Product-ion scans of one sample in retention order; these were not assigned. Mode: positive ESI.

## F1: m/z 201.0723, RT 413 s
(201.0719 100.0)
(98.9734 36.0)
(176.0205 19.0)
(196.0345 17.4)
(158.9946 17.1)
(177.9741 17.1)
(100.0041 14.0)
(195.9735 13.2)
(195.0171 12.8)
(187.1223 12.4)

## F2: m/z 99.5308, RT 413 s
(87.0033 100.0)
(88.0229 18.8)
(96.0087 17.1)
(97.0288 15.4)
(80.0027 11.0)
(97.0071 7.5)
(90.9442 5.2)

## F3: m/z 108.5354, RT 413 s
(87.0041 100.0)
(86.0060 28.7)
(98.0142 28.7)
(98.1089 25.0)
(81.0670 19.4)
(87.0502 14.8)

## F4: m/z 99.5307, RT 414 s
(87.0043 100.0)
(97.0099 77.7)
(88.0221 68.8)
(79.0172 32.2)
(96.0100 30.7)
(92.9395 25.7)
(98.0269 19.8)
(88.0047 18.3)
(86.0031 17.3)
(97.0282 16.8)

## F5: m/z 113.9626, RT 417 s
(113.9613 100.0)
(100.0268 24.4)
(90.9491 18.6)
(91.0220 12.0)
(83.9772 9.9)
(99.0711 5.0)

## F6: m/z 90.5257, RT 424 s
(88.0225 100.0)
(87.0039 26.9)
(79.0167 26.1)
(80.9292 2.0)

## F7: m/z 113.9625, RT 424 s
(113.9628 100.0)
(90.9478 16.4)

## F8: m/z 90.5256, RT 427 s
(88.0217 100.0)
(79.0183 22.0)
(87.5044 16.0)
(88.5241 10.1)

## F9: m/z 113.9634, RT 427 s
(113.9651 100.0)
(100.0072 28.0)
(90.9992 24.0)
(112.0352 19.2)

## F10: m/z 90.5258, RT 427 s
(88.0232 100.0)
(79.0175 32.5)
(87.0028 17.4)
(77.9983 5.3)
(79.1007 5.2)
(79.0522 2.9)

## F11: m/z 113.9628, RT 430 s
(113.9630 100.0)
(90.9470 17.3)
(91.0247 7.9)
(99.0053 7.9)
(100.9423 7.9)
(102.9523 5.2)

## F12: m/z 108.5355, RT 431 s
(87.0032 100.0)
(77.0009 42.6)
(78.0023 40.6)
(95.0096 34.6)
(82.0001 31.7)
(90.9025 29.7)
(99.0637 29.7)
(98.0099 17.8)
(87.0817 14.9)
(86.9730 12.9)

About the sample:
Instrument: maXis
Study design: Untargeted metabolomics of mouse tissues (feces, cecum, small and fetal intestine, placenta, brain) in a murine model of autism. Dams were given Streptococcus or saline, and PIC or saline control treatments, and offspring and maternal samples were profiled.
Run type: blank
Study: CalTech murine model autism study
